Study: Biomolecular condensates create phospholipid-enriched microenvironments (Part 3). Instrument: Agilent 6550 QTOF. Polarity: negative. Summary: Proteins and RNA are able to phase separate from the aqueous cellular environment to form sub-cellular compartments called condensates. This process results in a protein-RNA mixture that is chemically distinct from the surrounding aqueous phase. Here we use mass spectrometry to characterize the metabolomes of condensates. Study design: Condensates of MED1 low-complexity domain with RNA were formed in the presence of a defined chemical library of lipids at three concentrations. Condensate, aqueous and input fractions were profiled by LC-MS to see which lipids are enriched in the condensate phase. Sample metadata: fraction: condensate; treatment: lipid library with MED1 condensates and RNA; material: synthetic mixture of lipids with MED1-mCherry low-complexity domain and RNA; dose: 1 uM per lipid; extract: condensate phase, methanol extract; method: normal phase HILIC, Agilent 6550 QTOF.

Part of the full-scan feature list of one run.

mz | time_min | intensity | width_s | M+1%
205.026 | 26.25 | 9.1e3 | 9 | -
157.061 | 26.25 | 8.1e3 | 26 | -
255.124 | 26.25 | 7.1e3 | 46 | -
179.016 | 26.25 | 7.0e3 | 12 | -
233.078 | 26.26 | 4.4e4 | 28 | -
226.992 | 26.28 | 1.4e4 | 140 | -
288.034 | 26.28 | 1.2e4 | 89 | -
254.995 | 26.28 | 7.7e3 | 25 | -
650.102 | 26.28 | 7.4e3 | 22 | -
178.999 | 26.28 | 6.5e3 | 7 | -
281.041 | 26.30 | 7.6e3 | 27 | -
633.186 | 26.31 | 1.4e4 | 106 | -
406.095 | 26.31 | 8.9e3 | 19 | -
335.045 | 26.34 | 1.4e4 | 148 | -
231.139 | 26.34 | 9.0e3 | 50 | -
395.243 | 26.34 | 7.8e3 | 7 | -
230.988 | 26.36 | 7.9e3 | 51 | -
176.999 | 26.38 | 1.1e4 | 19 | -
223.012 | 26.38 | 1.0e4 | 66 | -
234.082 | 26.38 | 8.8e3 | 7 | -
289.033 | 26.38 | 7.9e3 | 15 | -
158.940 | 26.39 | 8.4e3 | 64 | -
276.168 | 26.41 | 1.0e4 | 68 | -
197.023 | 26.41 | 9.4e3 | 47 | -
115.004 | 26.41 | 7.5e3 | 10 | -
181.087 | 26.43 | 1.5e4 | 195 | -
185.155 | 26.43 | 1.3e4 | 130 | -
132.014 | 26.44 | 9.8e3 | 74 | -
87.008 | 26.44 | 8.6e3 | 39 | -
216.068 | 26.44 | 7.4e3 | 8 | -
420.110 | 26.46 | 8.6e3 | 44 | -
222.018 | 26.46 | 8.0e3 | 24 | -
130.994 | 26.48 | 1.8e4 | 19 | -
192.031 | 26.51 | 2.6e4 | 54 | -
161.020 | 26.51 | 7.8e3 | 51 | -
383.206 | 26.53 | 1.1e4 | 92 | -
113.989 | 26.53 | 8.8e3 | 50 | -
343.004 | 26.53 | 7.0e3 | 10 | -
212.981 | 26.54 | 1.0e4 | 100 | -
179.016 | 26.54 | 8.7e3 | 9 | -
